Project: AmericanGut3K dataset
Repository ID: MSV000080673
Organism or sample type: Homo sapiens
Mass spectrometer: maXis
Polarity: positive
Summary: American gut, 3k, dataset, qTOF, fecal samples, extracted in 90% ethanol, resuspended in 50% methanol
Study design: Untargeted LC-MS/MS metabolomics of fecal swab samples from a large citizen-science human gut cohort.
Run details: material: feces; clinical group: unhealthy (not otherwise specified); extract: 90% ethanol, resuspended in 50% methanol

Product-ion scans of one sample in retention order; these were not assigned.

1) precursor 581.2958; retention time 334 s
201.1629 9
401.2361 10
461.2495 18
463.2245 11
464.2284 10
464.2719 9
501.2931 14
521.2787 20
523.2526 21
581.2880 100

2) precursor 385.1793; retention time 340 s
91.0571 9
107.0831 6
115.0861 11
202.1017 8
251.9239 6
260.9845 10
308.1167 12
366.2269 10
367.2098 9
385.1762 100

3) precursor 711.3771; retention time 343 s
89.0592 37
133.0880 14
187.1488 11
351.1999 14
371.1659 100
372.1700 30
385.1775 83
387.1897 28
403.1974 13
589.3367 13

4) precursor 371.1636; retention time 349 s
121.0976 9
154.0670 9
193.1601 7
242.1366 6
249.1898 8
306.9698 12
328.2100 6
343.0156 10
369.2246 7
371.1650 100

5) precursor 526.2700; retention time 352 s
177.1142 20
203.1825 33
285.1813 17
345.2051 40
405.2232 54
406.2312 23
465.2454 86
466.2510 30
523.2855 46
526.2725 100

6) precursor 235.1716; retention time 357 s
108.0822 5
179.1064 12
202.1324 5
235.1711 100

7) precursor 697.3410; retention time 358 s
166.0893 12
199.1518 14
385.1771 20
517.2729 16
578.3421 14
605.4620 16
635.3408 18
637.3311 33
695.3716 41
697.3458 100

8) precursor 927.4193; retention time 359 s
159.1215 12
183.1199 11
326.1233 13
688.3404 11
807.3967 11
867.4072 14
868.4091 10
924.4133 12
925.4368 70
927.4235 100

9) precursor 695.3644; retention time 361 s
101.0632 14
517.2817 21
575.3132 13
635.2728 12
635.3381 20
637.3432 18
692.4713 16
693.3442 13
693.4589 13
695.3677 100

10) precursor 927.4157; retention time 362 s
108.0511 13
213.1618 21
445.2780 12
687.3569 14
747.3759 13
808.3953 15
826.5358 13
865.4224 18
867.4260 19
925.4418 100

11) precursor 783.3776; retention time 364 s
318.2077 11
541.3073 20
601.3332 19
603.3256 12
663.3298 18
721.3738 20
723.3504 18
781.3992 100
781.5026 12
783.3751 84

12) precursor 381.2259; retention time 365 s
145.0804 10
159.1100 10
251.0315 12
306.2254 10
319.1869 12
321.2066 34
339.2556 11
341.2134 14
356.8317 11
381.2277 100

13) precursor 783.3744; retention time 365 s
119.0866 16
133.0836 16
183.1189 17
281.2273 28
542.3177 17
604.3146 21
663.3364 17
723.3533 39
724.3596 20
781.3995 100

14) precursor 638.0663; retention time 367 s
89.0610 100
133.0858 50
177.1160 34
199.1234 30
221.1408 31
243.1519 27
635.3486 29
636.0811 40
636.3969 53
638.0597 53

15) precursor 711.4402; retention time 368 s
89.0613 76
133.0876 69
177.1095 36
247.2062 17
265.1679 18
649.3196 24
709.3392 100
709.4584 57
709.7868 63
711.4365 91

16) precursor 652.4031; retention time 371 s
89.0612 73
121.0645 22
124.0826 22
127.1494 21
133.0864 95
177.1134 26
247.2055 23
451.2271 26
650.7444 29
652.3979 100

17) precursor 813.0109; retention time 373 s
89.0606 47
133.0864 40
166.0904 18
177.1133 28
247.2038 32
291.2319 18
451.2336 12
810.5380 65
811.0370 44
813.0094 100

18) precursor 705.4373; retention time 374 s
89.0606 37
133.0874 43
177.1134 17
221.1394 13
247.2071 16
265.1647 9
291.2322 16
694.4280 9
702.9454 100
703.4474 66

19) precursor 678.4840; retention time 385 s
89.0606 22
133.0868 16
147.0860 11
165.0923 10
177.1140 8
247.2059 11
291.2325 21
661.4501 16
675.4670 18
678.4762 100

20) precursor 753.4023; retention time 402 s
133.1058 7
573.3334 8
633.3683 19
691.3894 9
693.3777 18
694.4014 9
751.3621 9
751.4197 19
751.5156 22
753.4055 100

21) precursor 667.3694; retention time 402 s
325.2744 7
487.3021 11
547.3251 13
548.3275 14
605.3580 12
607.3428 25
608.3481 12
664.4716 22
665.3829 20
667.3640 100

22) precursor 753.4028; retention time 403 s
513.3154 12
573.3420 9
574.3472 9
631.3745 7
633.3622 19
693.3798 38
750.4982 7
751.4204 20
751.5078 23
753.4051 100

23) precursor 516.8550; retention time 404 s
89.0613 98
117.0948 42
133.0861 98
177.1096 100
210.1260 68
221.1284 32
505.8680 47
508.3341 91
508.8493 37
516.8572 61

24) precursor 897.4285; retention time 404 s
89.0610 18
171.1220 14
597.3405 28
657.3598 14
777.4055 16
835.4536 18
836.4648 19
837.4279 63
838.4317 34
895.4657 100

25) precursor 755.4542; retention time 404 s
453.2979 17
513.3214 14
633.3639 8
634.3635 8
693.3799 18
694.3976 8
751.5281 12
751.8263 8
753.4005 100
755.4475 39

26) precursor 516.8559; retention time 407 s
89.0606 100
117.0928 43
133.0863 83
166.0927 27
177.1114 51
221.1395 27
415.2657 28
508.3446 61
508.8472 45
516.8546 49

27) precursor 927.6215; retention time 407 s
625.3727 7
745.4223 11
805.4324 4
865.4463 6
866.4650 8
923.6768 12
924.5087 17
925.4726 50
925.6257 5
927.6223 100

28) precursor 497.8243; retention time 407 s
89.0609 15
133.0854 12
166.0854 10
177.1140 16
375.2532 19
395.2349 11
435.2716 23
495.2910 100
496.2991 49
497.8225 67

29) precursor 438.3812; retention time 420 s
85.1023 5
89.0610 25
108.0881 5
133.0880 17
177.1086 7
239.1487 23
315.2883 7
421.3503 100
422.3571 23
438.3765 7

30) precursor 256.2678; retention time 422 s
85.0996 61
88.0757 100
102.0918 63
103.0936 51
139.0836 90
213.8894 61
214.2559 51
215.9745 73
239.1532 66

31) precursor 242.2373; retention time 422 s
84.9843 26
85.0997 100
184.8870 24
185.0869 22
209.1630 37
221.9994 28

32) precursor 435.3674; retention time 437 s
89.0596 74
90.0636 29
97.0991 29
98.9847 100
133.0870 67
151.1048 34
169.1972 22
239.1446 88
285.2748 37
377.2542 31

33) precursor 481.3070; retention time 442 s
89.0602 17
133.0845 12
177.1108 9
239.2377 4
283.1729 4
283.2635 48
284.2633 9
478.8117 4
479.3998 7
481.3097 100

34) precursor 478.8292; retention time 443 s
89.0620 100
133.0848 16
177.1114 60
188.1038 27
221.1354 23
282.1695 17
283.2610 93
284.2686 33
457.3324 20
470.8214 19

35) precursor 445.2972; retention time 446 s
89.0605 30
99.1187 12
133.0858 36
149.0937 12
177.1218 10
199.1248 10
221.2339 11
283.2603 14
443.3384 15
445.2942 100

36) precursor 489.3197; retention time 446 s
89.0559 7
111.0713 7
133.0867 19
239.1303 8
283.2680 13
337.7459 7
478.3321 19
487.3220 13
487.3726 10
489.3214 100

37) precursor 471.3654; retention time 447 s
80.0494 12
93.0679 9
247.0083 9
273.2089 9
365.6807 9
427.3496 9
468.3117 20
468.8133 22
469.3281 15
471.3622 100

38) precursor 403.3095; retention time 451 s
85.0984 6
166.0862 16
223.1146 8
283.0958 11
283.2631 100
284.2707 21
322.6615 10
343.1553 6
386.3087 7
401.2649 12

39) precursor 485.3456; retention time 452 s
114.0767 6
145.1079 7
189.1735 7
201.1730 6
224.1380 7
297.2723 5
300.7939 5
336.3294 8
427.3593 8
485.3474 100

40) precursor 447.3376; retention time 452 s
98.1039 7
98.9840 16
183.1742 19
184.1844 13
239.1492 11
255.2314 9
281.1540 8
283.2655 100
284.2650 24
445.3414 11

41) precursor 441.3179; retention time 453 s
83.0884 13
87.0460 18
171.1296 9
177.0909 9
193.1054 10
329.1038 9
331.1873 8
423.2104 9
435.2115 12
441.3174 100

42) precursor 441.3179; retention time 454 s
87.0364 5
95.0865 7
97.0998 4
121.1015 5
239.2339 5
251.1835 6
261.2541 5
337.3446 9
426.3082 5
441.3186 100

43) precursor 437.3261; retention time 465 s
95.0856 13
98.9851 92
109.1050 9
137.1340 9
144.9436 12
212.1734 9
235.2406 9
267.1702 9
352.3357 8
437.3237 100

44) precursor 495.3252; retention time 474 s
85.1024 6
89.0609 31
98.9868 7
133.0848 29
177.1149 16
199.1235 7
311.2946 100
312.2930 16
484.3215 6
495.3240 92

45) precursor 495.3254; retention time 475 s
89.0608 21
133.0869 27
177.1135 13
265.1608 3
311.2950 51
312.2973 9
343.2458 3
493.2247 4
493.3437 4
495.3211 100

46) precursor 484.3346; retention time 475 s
99.0838 11
221.1355 13
259.2419 11
309.2808 15
311.2517 10
311.2966 100
312.2954 39
313.3000 15
340.2064 10
429.2759 12

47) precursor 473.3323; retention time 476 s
89.0578 29
102.0685 9
111.0760 9
123.1180 8
133.0875 27
163.1508 9
177.1137 31
221.1136 10
311.2962 100
471.3439 15

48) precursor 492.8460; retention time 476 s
89.0596 15
131.0733 15
177.1111 23
297.2749 13
298.2971 10
301.7313 10
311.2954 100
311.3823 11
430.3235 11
486.3504 10

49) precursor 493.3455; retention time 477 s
89.0594 19
130.0712 10
131.0508 8
133.0895 14
155.0154 12
297.2789 19
311.2956 100
312.3035 21
419.8025 9
480.0284 10

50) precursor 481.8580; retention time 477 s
117.0926 16
133.0865 11
173.1528 12
177.1135 12
179.1830 12
311.2938 100
312.2957 24
313.2907 12
463.3965 14
479.3661 12

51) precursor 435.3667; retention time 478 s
98.9856 100
115.0724 8
116.9898 6
133.0887 8
169.1942 7
191.9097 9
229.0052 9
267.1732 6
302.0947 8
420.3804 10

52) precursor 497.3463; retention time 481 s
99.9886 1
133.0877 1
287.3547 2
435.3587 2
440.3445 1
495.3497 3
495.3940 1
495.6715 1
495.8315 2
497.3466 100

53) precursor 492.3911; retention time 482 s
81.0747 11
125.1320 9
163.1004 10
297.2751 9
311.2552 17
311.2944 100
312.2993 33
456.3945 9
475.3599 11
476.3672 9

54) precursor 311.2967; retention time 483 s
95.0850 3
109.1040 3
124.0711 3
127.0948 3
220.8772 3
242.2902 4
269.8773 6
270.2835 3
273.8938 3
311.2951 100

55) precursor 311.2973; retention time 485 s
88.0741 3
90.9355 2
95.0865 3
111.1226 3
267.1367 3
270.2769 5
284.3014 3
309.3105 2
311.2947 100

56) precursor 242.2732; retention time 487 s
85.1026 100
145.9877 28

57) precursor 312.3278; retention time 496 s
124.0827 7
175.1124 7
187.1092 5
236.2070 8
270.2843 16
271.2917 5
310.3144 8
310.7848 7
312.3281 100

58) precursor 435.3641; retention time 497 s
87.0798 5
97.1041 4
98.9836 100
116.9792 8
116.9960 5
161.0589 4
196.9759 5
311.2953 20
418.7688 6
433.2986 14

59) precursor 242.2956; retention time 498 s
85.1013 100

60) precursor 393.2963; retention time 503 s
91.0203 6
109.1050 27
122.1054 10
140.9624 6
149.0239 36
163.0592 8
167.0648 9
259.1674 7
391.3030 15
393.3000 100

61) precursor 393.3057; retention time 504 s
109.0996 100
117.0698 29
149.0260 78
161.0969 23
163.1450 20
182.0456 43
201.1571 28
275.1234 22
333.3044 23
391.2940 46

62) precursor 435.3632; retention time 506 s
98.9833 100
99.0781 6
116.9966 13
161.0621 8
187.1133 6
214.9884 8
267.0970 5
267.1741 8
433.2971 13
433.3688 8

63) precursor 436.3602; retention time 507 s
80.9735 5
98.9846 100
109.1047 4
116.9982 17
161.0752 6
180.0055 4
207.0999 4
267.1769 15
377.2294 4
421.3495 6

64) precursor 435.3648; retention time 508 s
87.0433 8
98.9854 100
99.1224 6
116.9957 7
149.1014 5
164.0811 5
194.9986 12
198.9972 6
228.9973 6
433.3080 13

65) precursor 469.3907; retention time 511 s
98.9881 10
133.0819 8
155.0206 7
208.0710 7
270.9791 8
283.1577 7
466.3769 9
466.5210 13
467.3340 69
469.3864 100

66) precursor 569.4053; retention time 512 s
81.0332 10
87.0450 5
115.1110 15
117.0874 7
173.1558 10
233.1770 7
243.1770 8
275.1124 6
566.4233 6
569.4056 100

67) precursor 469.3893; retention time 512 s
129.0538 4
137.0608 3
267.1455 5
317.8182 3
381.1780 5
464.4590 4
467.2589 5
467.3393 14
467.5488 6
469.3861 100

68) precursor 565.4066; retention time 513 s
233.1716 23
281.2954 28
282.2781 100
283.2913 20
291.2171 21
309.3410 30
310.3070 51
311.2925 90
327.3353 40
565.4149 84

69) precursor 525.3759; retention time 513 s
89.0602 14
121.1024 7
186.1215 10
217.1299 8
234.1841 7
260.1377 7
329.2554 9
346.3605 8
521.1790 11
525.3792 100

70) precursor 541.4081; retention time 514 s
87.0453 11
199.1283 14
220.1507 9
282.2767 11
283.2720 10
538.3779 22
538.5401 15
539.3353 10
539.5292 10
541.4052 100

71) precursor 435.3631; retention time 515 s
98.9839 100
116.9925 13
164.9913 4
197.0077 9
215.0097 8
229.0031 7
247.0054 4
267.1748 18
433.3034 9
433.3847 7

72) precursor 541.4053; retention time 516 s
97.1041 11
142.0258 10
186.1241 14
273.1681 10
282.2765 19
283.2750 26
311.2933 14
538.3818 10
539.3917 11
541.4102 100

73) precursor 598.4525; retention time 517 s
81.0316 100
87.0440 68
99.0792 46
115.1079 50
173.1530 54
175.1279 52
231.1946 56
289.1580 56
340.3254 47
598.4447 58

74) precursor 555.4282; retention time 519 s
141.1281 2
238.8928 2
280.2690 4
327.0452 2
385.8176 3
552.5446 3
553.3513 11
553.4130 3
553.8511 3
555.4227 100

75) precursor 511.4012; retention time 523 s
87.0446 3
117.0923 4
137.1078 3
233.1730 3
283.2676 4
332.3528 3
493.3943 3
509.2962 3
509.5408 4
511.3979 100

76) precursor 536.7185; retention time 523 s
176.1361 10
186.1234 12
201.8112 9
281.2972 22
282.2777 100
299.3042 19
300.3114 10
339.3265 22
340.3265 10
534.3824 10

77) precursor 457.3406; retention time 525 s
103.0421 74
121.0146 93
151.0508 62
169.0339 60
213.1366 67
273.1310 60
285.2397 64
403.2352 100
411.2604 60
438.3385 71

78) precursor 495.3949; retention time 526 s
98.9850 100
116.9948 4
173.0242 5
229.2014 5
267.1704 12
435.3592 24
436.3628 6
453.3359 4
457.3493 6
492.3162 4

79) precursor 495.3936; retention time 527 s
85.1018 4
98.9843 100
155.0095 5
267.1739 18
291.0431 3
435.3624 18
436.3671 8
457.3425 10
458.3509 5
493.5522 5

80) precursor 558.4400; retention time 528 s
124.0870 100
175.1308 12
186.1192 15
204.8900 7
215.1383 7
244.1688 18
257.1987 8
515.3172 13
555.4210 31
556.4281 24

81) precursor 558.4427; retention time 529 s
81.0316 9
87.0453 11
98.9820 8
117.0892 12
124.0865 100
125.0859 10
175.1309 10
186.1265 13
555.4214 11
556.4217 12

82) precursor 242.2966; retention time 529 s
85.1006 100
113.1338 15
185.1340 25
200.9704 18
202.1763 14
216.1275 20

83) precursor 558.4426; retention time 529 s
81.0299 5
117.0910 7
119.9455 5
124.0871 100
125.0963 5
215.1486 13
244.1667 11
548.1984 5
555.3876 8
555.4226 10

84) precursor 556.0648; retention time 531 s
99.0804 15
117.0941 23
124.0875 100
175.1311 16
186.1254 24
215.1403 17
233.1765 34
553.3665 27
553.8490 13
554.4349 25

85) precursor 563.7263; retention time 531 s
81.0292 15
124.0870 17
281.2892 26
282.2791 100
310.3077 69
327.3363 20
389.2776 14
467.8047 17
561.3277 55
561.3922 26

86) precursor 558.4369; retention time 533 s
81.0313 10
87.0443 6
108.0847 6
115.0741 7
117.0900 20
124.0880 100
125.0740 7
175.1324 9
233.1770 14
339.3234 5

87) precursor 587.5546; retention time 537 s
83.0874 6
87.0436 20
179.0282 8
407.3024 6
500.1712 8
558.0171 21
584.4266 8
585.4597 9
586.0531 42
587.5477 100

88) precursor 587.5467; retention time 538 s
175.1295 6
184.0679 6
245.9390 11
393.9824 6
475.9988 8
558.0125 16
573.4670 6
584.4426 7
585.4653 8
587.5502 100

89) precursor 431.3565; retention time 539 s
98.9842 100
116.9950 12
151.0786 2
167.0691 7
207.1025 3
267.1743 5
429.2864 4
431.3541 21

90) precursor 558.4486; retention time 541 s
87.0453 6
98.9836 8
123.0918 10
124.0878 100
125.0948 11
215.1459 6
267.1750 6
358.0651 6
540.2614 7
556.3754 9

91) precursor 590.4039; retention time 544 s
117.0923 14
185.1914 9
247.8357 11
310.3123 34
390.7884 10
587.3257 8
587.5443 100
588.4213 14
588.5586 37
590.4020 42

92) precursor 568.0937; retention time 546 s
281.2986 15
282.2803 90
283.2834 21
299.3064 17
309.3279 12
310.3114 100
311.3146 23
327.3370 16
565.5670 75
566.5721 30

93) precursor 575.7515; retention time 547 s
117.0920 100
146.1123 20
175.1349 82
186.1284 48
224.1794 16
233.1760 33
291.2086 19
296.2574 16
572.4529 14
573.3619 31

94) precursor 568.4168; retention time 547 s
281.2959 14
282.2797 79
283.2826 23
299.3059 13
309.3292 13
310.3125 86
311.3160 17
327.3397 19
565.5683 100
566.5687 51

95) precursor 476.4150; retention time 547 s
98.9841 100
116.9949 4
167.0693 3
251.0431 2
267.1704 11
431.3495 5
432.3567 3
435.3644 18
436.3574 4
474.3456 2

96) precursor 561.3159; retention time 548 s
124.0862 37
125.0950 8
282.2792 100
299.3109 12
309.3214 15
310.3126 96
327.3354 22
559.3794 48
559.5195 9
561.3196 29

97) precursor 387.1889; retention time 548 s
163.0361 30
178.1294 18
223.0562 23
225.0420 19
233.1447 20
263.1512 28
340.3417 22
341.1913 51
385.2482 100
385.3507 23

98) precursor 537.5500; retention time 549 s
87.0488 10
117.0940 9
198.9091 49
256.2649 18
281.3036 9
282.2801 100
283.2764 12
299.3079 22
310.3085 11
535.3155 9

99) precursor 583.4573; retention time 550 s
99.0780 7
115.0780 5
175.1329 12
244.1778 6
525.8696 5
558.0116 16
581.2483 6
581.2722 6
581.4487 6
583.4540 100

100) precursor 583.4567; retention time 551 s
117.0925 9
214.1433 10
247.8316 10
291.2162 8
359.9474 7
393.9639 8
558.0224 11
581.3517 9
581.4214 15
583.4528 100
